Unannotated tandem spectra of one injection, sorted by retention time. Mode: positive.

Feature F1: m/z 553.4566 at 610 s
553.4564 | 100.0%
421.1993 | 30.7%
226.9480 | 27.1%
536.5030 | 26.2%
216.9239 | 24.5%
268.2668 | 22.8%
216.9036 | 21.5%
158.9605 | 20.9%
321.1405 | 19.8%
421.2318 | 19.8%
550.4870 | 18.1%
142.9400 | 17.9%
266.2887 | 15.8%
483.3344 | 15.4%

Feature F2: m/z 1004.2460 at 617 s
1004.2449 | 100.0%
226.9454 | 11.0%
216.9233 | 10.1%
355.0681 | 6.5%
357.0706 | 6.3%
299.0597 | 5.9%
356.0829 | 5.3%
421.2303 | 5.2%
158.9635 | 5.1%
431.0867 | 4.5%
301.0525 | 4.4%
361.0148 | 3.7%
371.0987 | 3.2%
362.0207 | 3.0%

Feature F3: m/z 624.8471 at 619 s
622.0281 | 100.0%
226.9496 | 68.4%
216.9222 | 42.8%
623.0410 | 17.4%
158.9646 | 10.5%
540.0107 | 9.9%
421.2278 | 8.5%
352.8951 | 5.5%
200.9510 | 5.4%
218.9250 | 5.4%
227.9456 | 4.9%
311.3055 | 4.4%
477.9859 | 4.1%
621.8107 | 4.1%

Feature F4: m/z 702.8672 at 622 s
226.9487 | 100.0%
184.0728 | 61.5%
158.9633 | 39.1%
362.9272 | 14.4%
294.9483 | 10.0%
226.8894 | 9.7%
294.9184 | 6.0%
185.0770 | 5.4%
227.9573 | 5.1%
421.2243 | 4.8%
430.9198 | 4.7%
184.0092 | 4.5%
387.2503 | 3.6%
310.9798 | 3.1%

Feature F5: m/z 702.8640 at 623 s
226.9514 | 100.0%
184.0728 | 38.1%
158.9654 | 26.9%
362.9156 | 4.9%
227.9435 | 4.2%
294.9319 | 3.9%
345.2765 | 3.1%
430.9338 | 3.0%
700.5825 | 3.0%
293.2151 | 2.9%
421.2205 | 2.7%
419.3209 | 2.6%
217.9323 | 2.5%
448.3576 | 2.3%

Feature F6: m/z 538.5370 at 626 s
538.5292 | 100.0%
200.9501 | 26.8%
536.6182 | 20.9%
284.2969 | 9.3%
536.5291 | 7.9%
134.0229 | 6.9%
256.2587 | 6.6%
135.0017 | 6.5%
311.3050 | 6.5%
231.1903 | 5.8%
283.2772 | 5.7%
400.9950 | 5.4%
158.9595 | 4.6%
494.3055 | 4.6%

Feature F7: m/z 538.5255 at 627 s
538.5320 | 100.0%
536.6111 | 46.8%
200.9515 | 41.1%
282.2760 | 9.3%
134.9934 | 8.5%
243.9407 | 6.5%
158.9643 | 6.4%
264.2686 | 6.2%
355.2184 | 5.8%
311.2943 | 5.8%
274.0673 | 5.5%

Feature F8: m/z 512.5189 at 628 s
512.5197 | 100.0%
142.9285 | 10.1%
142.9432 | 9.9%
175.0355 | 6.9%
510.5049 | 5.6%
156.0127 | 5.2%
311.1196 | 4.7%
274.1577 | 4.6%
343.1529 | 4.4%
465.3168 | 4.1%

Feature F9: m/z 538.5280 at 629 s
538.5344 | 100.0%
200.9485 | 22.9%
536.6252 | 21.1%
536.5915 | 20.4%
135.0043 | 6.7%
158.9616 | 5.2%
284.3304 | 5.1%
282.1892 | 4.4%
536.3735 | 4.4%
336.9212 | 3.8%
105.0383 | 3.8%
204.0579 | 3.5%

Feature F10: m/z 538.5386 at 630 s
538.5385 | 100.0%
536.6126 | 32.5%
200.9526 | 25.9%
536.5539 | 11.6%
536.5162 | 7.4%
200.9113 | 6.9%
283.2593 | 5.3%
265.0563 | 4.7%
206.8998 | 4.6%
284.2921 | 4.5%
256.2592 | 4.1%
129.9856 | 3.8%
326.2032 | 3.8%
249.1759 | 3.8%

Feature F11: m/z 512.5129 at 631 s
512.5148 | 100.0%
176.0692 | 12.8%
158.9652 | 12.1%
283.2657 | 9.7%
172.9748 | 9.1%
510.2854 | 8.9%
135.0039 | 6.7%
170.9701 | 6.1%
226.9508 | 6.1%
206.1404 | 6.0%
175.0383 | 5.9%
107.9640 | 5.7%
97.0919 | 5.5%
509.5547 | 5.2%

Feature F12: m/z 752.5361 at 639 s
616.5620 | 100.0%
617.5588 | 39.7%
709.3803 | 17.4%
711.3794 | 11.3%
710.3903 | 11.0%
618.5673 | 7.3%
712.3869 | 6.0%
709.3060 | 3.3%
146.9832 | 3.2%
711.3082 | 3.2%
616.4262 | 2.9%
569.4453 | 2.3%
226.9472 | 2.0%

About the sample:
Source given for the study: animalia
MS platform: maXis
Preparation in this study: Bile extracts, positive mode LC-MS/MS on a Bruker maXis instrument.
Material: bile
Method: positive mode LC-MS/MS, maXis
Data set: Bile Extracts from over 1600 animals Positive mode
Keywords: Bile Acids, Animals, Bile Salts
Accession: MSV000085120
